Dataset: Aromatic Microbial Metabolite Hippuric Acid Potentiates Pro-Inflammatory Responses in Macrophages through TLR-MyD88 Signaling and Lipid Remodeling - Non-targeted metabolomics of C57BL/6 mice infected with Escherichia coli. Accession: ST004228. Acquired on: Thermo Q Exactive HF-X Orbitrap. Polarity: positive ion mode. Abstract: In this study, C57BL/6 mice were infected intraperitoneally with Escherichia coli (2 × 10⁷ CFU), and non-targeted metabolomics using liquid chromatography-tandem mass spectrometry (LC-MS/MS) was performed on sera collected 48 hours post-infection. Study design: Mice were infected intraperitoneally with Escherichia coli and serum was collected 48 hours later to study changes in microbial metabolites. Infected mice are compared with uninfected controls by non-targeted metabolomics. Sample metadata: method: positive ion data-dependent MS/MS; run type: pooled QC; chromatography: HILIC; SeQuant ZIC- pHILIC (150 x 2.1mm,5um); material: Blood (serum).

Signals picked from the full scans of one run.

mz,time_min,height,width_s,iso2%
429.0897,1.39,1.9e6,6,18
248.0595,1.39,1.8e6,8,-
259.1699,1.39,1.8e6,13,-
356.0695,1.39,1.8e6,7,-
485.2909,1.39,1.6e6,7,-
351.2441,1.39,1.5e6,7,-
372.2206,1.39,1.4e6,7,-
583.3783,1.39,1.1e6,6,-
440.4107,1.39,9.9e5,7,-
526.3622,1.39,9.2e5,5,-
538.1458,1.39,8.9e5,5,-
429.3735,1.39,8.6e5,5,-
490.4029,1.39,8.0e5,6,-
468.4423,1.39,7.0e5,5,-
436.3430,1.39,7.0e5,13,-
219.1749,1.39,6.2e5,22,-
505.0877,1.39,6.0e5,7,-
226.0431,1.39,5.8e5,12,-
612.1648,1.39,5.7e5,5,-
447.1001,1.39,5.7e5,7,-
536.1666,1.39,5.5e5,33,-
334.4795,1.39,5.1e5,6,-
320.7009,1.39,4.9e5,5,-
363.2383,1.39,4.7e5,7,-
708.4079,1.39,4.5e5,4,-
519.1402,1.39,3.9e5,4,-
521.1191,1.39,3.8e5,6,-
302.2332,1.39,3.7e5,17,-
285.0103,1.39,3.6e5,14,-
384.7728,1.41,6.0e6,6,-
299.0624,1.41,5.4e6,10,-
389.1125,1.41,5.1e6,7,18
224.0638,1.41,3.9e6,13,-
190.0719,1.41,3.7e6,8,-
322.0783,1.41,3.7e6,10,-
107.0495,1.41,3.5e6,13,-
225.0435,1.41,3.1e6,14,-
599.3915,1.41,3.0e6,6,-
237.1491,1.41,2.8e6,17,-
298.0826,1.41,2.6e6,9,-
281.0516,1.41,2.5e6,10,-
149.0453,1.41,2.1e6,8,-
406.1391,1.41,1.8e6,8,-
502.3174,1.41,1.4e6,7,-
357.0674,1.41,1.4e6,6,-
264.0908,1.41,8.9e5,11,-
292.1929,1.41,8.1e5,7,-
266.1869,1.41,6.9e5,5,-
323.0773,1.41,6.5e5,9,-
301.0592,1.41,6.3e5,11,-
373.0813,1.41,5.7e5,11,-
415.0374,1.41,5.5e5,6,-
207.0325,1.41,5.5e5,6,-
334.7304,1.41,4.9e5,6,-
282.0510,1.41,4.8e5,5,-
121.0651,1.41,4.7e5,27,-
324.0752,1.41,4.3e5,14,-
431.3166,1.41,4.1e5,8,-
632.1546,1.41,3.9e5,4,-
558.1355,1.41,3.6e5,4,-
514.3125,1.41,3.4e5,4,-
191.0715,1.41,3.4e5,6,-
249.0591,1.41,3.3e5,4,-
227.0228,1.41,3.1e5,5,-
256.8511,1.42,3.5e6,8,-
434.1706,1.42,2.5e6,7,19
430.2446,1.42,1.8e6,7,-
322.2125,1.42,1.5e6,8,-
310.2382,1.42,1.3e6,8,-
181.0864,1.42,9.8e5,14,-
496.2739,1.42,9.8e5,14,-
324.2175,1.42,8.6e5,24,-
449.3495,1.42,8.5e5,8,-
167.0559,1.42,8.1e5,9,-
315.0936,1.42,6.2e5,7,-
163.0758,1.42,6.1e5,27,-
251.0473,1.42,5.7e5,25,-
414.3221,1.42,4.3e5,5,-
151.1486,1.42,3.0e5,13,-
376.2602,1.43,4.5e6,8,-
332.1202,1.43,3.4e6,17,-
393.2867,1.43,3.0e6,8,-
451.3192,1.43,2.6e6,14,-
464.2840,1.43,2.4e6,11,-
255.1596,1.43,2.0e6,19,-
421.3181,1.43,1.8e6,19,-
263.2376,1.43,1.4e6,14,-
360.1516,1.43,1.4e6,7,-
496.3769,1.43,1.2e6,19,-
355.2850,1.43,1.1e6,16,-
431.0689,1.43,1.0e6,5,-
512.1482,1.43,9.4e5,6,-
531.3109,1.43,8.3e5,22,-
517.3319,1.43,7.8e5,13,-
460.2553,1.43,7.1e5,20,-
399.2513,1.43,7.1e5,10,-
199.0371,1.43,6.4e5,20,-
309.2066,1.43,6.2e5,14,-
245.2270,1.43,5.2e5,23,-
370.2960,1.43,5.1e5,14,-
250.0388,1.43,5.1e5,19,-
341.3533,1.43,4.5e5,16,-
177.0875,1.43,4.3e5,9,-
430.3900,1.43,4.1e5,4,-
265.2533,1.43,4.1e5,10,-
225.1126,1.43,3.9e5,21,-
436.1497,1.43,3.8e5,3,-
373.3150,1.43,3.0e5,14,-
381.2028,1.45,3.4e6,11,-
358.2020,1.45,2.1e6,19,-
357.0499,1.45,1.5e6,13,-
415.2122,1.45,1.5e6,21,-
267.1724,1.45,1.0e6,18,-
460.2703,1.45,9.2e5,18,-
315.2047,1.45,8.4e5,10,-
84.2842,1.45,6.8e5,11,-
333.1192,1.45,6.4e5,7,-
285.2907,1.45,5.5e5,15,-
334.1171,1.45,4.9e5,5,-
418.3535,1.45,3.7e5,8,-
453.2604,1.45,3.7e5,5,-
374.3273,1.45,3.5e5,4,-
390.3222,1.45,3.0e5,8,-
438.1291,1.46,7.8e5,16,-
193.1391,1.46,5.4e5,22,-
374.5791,1.46,4.2e5,6,-
300.2903,1.46,4.1e5,17,-
175.1486,1.48,3.1e5,8,-
362.1308,1.48,3.0e5,5,-
419.7756,1.49,1.2e6,19,-
163.1122,1.49,5.3e5,26,-
498.3183,1.49,4.8e5,17,-
417.3371,1.49,3.9e5,16,-
159.1173,1.49,3.6e5,13,-
123.1172,1.50,1.2e6,22,-
432.2391,1.50,9.8e5,19,-
387.1809,1.50,7.4e5,19,-
714.4841,1.50,6.4e5,8,-
404.2076,1.50,5.1e5,17,-
621.3048,1.50,4.4e5,16,-
213.1491,1.50,4.0e5,21,-
357.3007,1.50,3.9e5,13,-
225.1491,1.52,4.9e5,31,-
236.1134,1.52,4.7e5,19,-
288.2539,1.52,3.8e5,9,-
330.2281,1.52,3.1e5,13,-
95.0858,1.53,1.5e6,35,-
191.1647,1.53,9.8e5,18,-
211.1334,1.53,6.5e5,24,-
393.2520,1.53,5.3e5,19,-
363.2171,1.53,4.6e5,15,-
185.1178,1.53,3.4e5,4,-
283.0310,1.55,7.7e5,23,-
125.0965,1.55,7.4e5,20,-
226.1807,1.55,7.1e5,6,-
195.1385,1.55,7.1e5,27,-
484.2315,1.55,7.1e5,17,-
243.1023,1.55,7.0e5,22,-
244.1912,1.55,5.3e5,18,-
288.1811,1.55,5.0e5,19,-
244.1550,1.55,4.4e5,15,-
239.1283,1.55,4.2e5,29,-
364.1101,1.55,4.1e5,8,-
416.2160,1.55,3.6e5,9,-
265.6984,1.55,3.5e5,8,-
124.0842,1.55,3.1e5,11,-
324.0576,1.55,3.0e5,7,-
109.1015,1.56,1.9e6,35,-
107.0859,1.56,8.5e5,34,-
109.0651,1.56,8.4e5,26,-
135.0808,1.56,5.1e5,33,-
514.2846,1.56,4.5e5,23,-
304.1761,1.56,4.0e5,13,-
334.1172,1.56,3.3e5,7,-
392.2650,1.58,4.4e5,15,-
278.1522,1.58,3.5e5,3,-
179.1435,1.58,3.3e5,9,-
99.0807,1.59,5.3e5,18,-
64.0161,1.59,3.7e5,14,-
85.0651,1.59,3.1e5,7,-
221.1178,1.60,3.7e5,19,-
123.0808,1.62,4.6e6,22,-
99.0443,1.62,9.3e5,22,-
181.1228,1.62,9.1e5,21,-
280.1863,1.62,7.7e5,19,-
250.1807,1.62,5.1e5,19,-
376.2336,1.62,4.7e5,19,-
125.0601,1.62,4.5e5,21,-
253.1803,1.62,4.5e5,27,-
260.1497,1.62,3.6e5,17,-
199.1334,1.62,3.0e5,7,-
278.1966,1.63,6.2e5,17,-
348.2387,1.63,4.5e5,19,-
284.2953,1.63,4.3e5,27,-
241.1440,1.63,3.5e5,10,-
308.2072,1.63,3.4e5,12,-
269.1753,1.63,3.0e5,10,-
121.1015,1.64,1.5e6,23,-
420.2772,1.64,7.0e5,22,-
213.1126,1.64,4.5e5,13,-
